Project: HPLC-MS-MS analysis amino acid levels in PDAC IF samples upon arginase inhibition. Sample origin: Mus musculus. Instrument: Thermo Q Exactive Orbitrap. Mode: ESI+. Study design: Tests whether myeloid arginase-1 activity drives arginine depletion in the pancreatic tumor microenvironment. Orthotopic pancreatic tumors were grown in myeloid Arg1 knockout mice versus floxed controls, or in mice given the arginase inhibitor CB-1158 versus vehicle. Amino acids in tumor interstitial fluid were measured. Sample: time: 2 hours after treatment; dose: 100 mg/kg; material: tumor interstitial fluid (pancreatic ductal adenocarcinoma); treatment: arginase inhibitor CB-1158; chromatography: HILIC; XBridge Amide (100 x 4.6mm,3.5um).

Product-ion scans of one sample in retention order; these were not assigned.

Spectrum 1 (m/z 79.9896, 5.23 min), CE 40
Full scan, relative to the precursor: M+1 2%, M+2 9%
strong (>30%): 80.0494

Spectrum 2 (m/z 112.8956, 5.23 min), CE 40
strong (>30%): 112.8957
medium (5-30%): 91.9350

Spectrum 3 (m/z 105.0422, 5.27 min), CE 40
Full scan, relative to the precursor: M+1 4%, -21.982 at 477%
strong (>30%): 64.0159
medium (5-30%): 50.1460 54.9222 58.5130

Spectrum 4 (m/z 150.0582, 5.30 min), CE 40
strong (>30%): 56.0497 104.0530 122.0600 132.1013 150.0547

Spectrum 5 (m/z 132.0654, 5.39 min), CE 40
strong (>30%): 86.0964
medium (5-30%): 69.0700

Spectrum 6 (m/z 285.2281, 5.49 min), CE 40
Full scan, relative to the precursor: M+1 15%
strong (>30%): 59.0607

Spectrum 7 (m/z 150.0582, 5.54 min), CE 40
strong (>30%): 56.0498 61.0110 104.0530 132.1019

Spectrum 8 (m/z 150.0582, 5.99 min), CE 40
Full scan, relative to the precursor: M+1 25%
strong (>30%): 56.0497 102.0545 104.0528 132.1015 150.0560

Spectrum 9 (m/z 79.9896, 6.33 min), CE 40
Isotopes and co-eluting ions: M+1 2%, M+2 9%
strong (>30%): 54.4036 59.1498 75.7666

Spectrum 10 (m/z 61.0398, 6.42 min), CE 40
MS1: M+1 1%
strong (>30%): 61.0399
weak (<5%): 57.8787 59.2754

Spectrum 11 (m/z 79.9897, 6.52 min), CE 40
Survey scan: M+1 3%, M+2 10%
strong (>30%): 52.4549 62.6465 67.3247

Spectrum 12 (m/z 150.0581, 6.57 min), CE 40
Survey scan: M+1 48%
strong (>30%): 56.0497 61.0108 86.0601 88.0756 104.0526 132.1025 133.0317
medium (5-30%): 91.9979 97.9429 102.0547 129.9120

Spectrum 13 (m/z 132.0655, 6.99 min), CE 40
strong (>30%): 86.0964
medium (5-30%): 69.0699

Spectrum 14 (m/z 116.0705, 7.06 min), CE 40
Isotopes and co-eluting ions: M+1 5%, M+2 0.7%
strong (>30%): 70.0652
medium (5-30%): 116.0706

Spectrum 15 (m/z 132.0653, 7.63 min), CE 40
strong (>30%): 86.0964
medium (5-30%): 69.0701

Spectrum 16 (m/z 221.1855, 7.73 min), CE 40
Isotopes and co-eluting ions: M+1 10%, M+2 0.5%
strong (>30%): 104.1069

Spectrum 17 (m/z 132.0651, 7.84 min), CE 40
strong (>30%): 86.0964
medium (5-30%): 69.0700

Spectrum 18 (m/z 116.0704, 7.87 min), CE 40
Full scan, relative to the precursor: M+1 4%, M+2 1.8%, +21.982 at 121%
strong (>30%): 70.0652
medium (5-30%): 116.0706

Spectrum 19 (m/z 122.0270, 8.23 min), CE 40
strong (>30%): 75.0756
weak (<5%): 104.0707

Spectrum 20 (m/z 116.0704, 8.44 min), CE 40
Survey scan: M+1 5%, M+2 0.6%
strong (>30%): 70.0652
medium (5-30%): 116.0706

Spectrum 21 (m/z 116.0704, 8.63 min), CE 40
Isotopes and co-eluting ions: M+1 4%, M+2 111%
strong (>30%): 70.0652
medium (5-30%): 116.0706

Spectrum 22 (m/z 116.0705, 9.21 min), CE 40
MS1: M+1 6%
strong (>30%): 70.0652
medium (5-30%): 116.0706

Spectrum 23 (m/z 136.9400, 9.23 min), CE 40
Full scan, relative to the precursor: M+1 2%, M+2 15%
strong (>30%): 78.3645 83.3710

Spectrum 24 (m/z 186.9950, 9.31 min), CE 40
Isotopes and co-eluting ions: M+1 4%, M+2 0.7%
strong (>30%): 104.9923
weak (<5%): 54.3126 62.0474 68.2050 82.8565 85.2615 89.5836 108.5437 136.7150

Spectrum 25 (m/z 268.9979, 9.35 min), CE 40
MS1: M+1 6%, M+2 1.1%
strong (>30%): 104.9923

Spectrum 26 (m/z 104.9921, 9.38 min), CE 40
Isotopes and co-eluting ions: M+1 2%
strong (>30%): 54.2319 59.9942 61.9556 63.6436 74.2848

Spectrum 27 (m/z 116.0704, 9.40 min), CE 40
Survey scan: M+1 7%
strong (>30%): 70.0652
medium (5-30%): 116.0706

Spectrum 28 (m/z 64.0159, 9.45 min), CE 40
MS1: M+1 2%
strong (>30%): 53.3192

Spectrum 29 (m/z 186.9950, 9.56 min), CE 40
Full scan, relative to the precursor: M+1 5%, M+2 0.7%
strong (>30%): 104.9923
weak (<5%): 60.2115 61.9584 84.7123 90.7971 135.1334 151.5650

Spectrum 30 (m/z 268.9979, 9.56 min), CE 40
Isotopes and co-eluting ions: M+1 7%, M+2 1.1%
strong (>30%): 104.9923
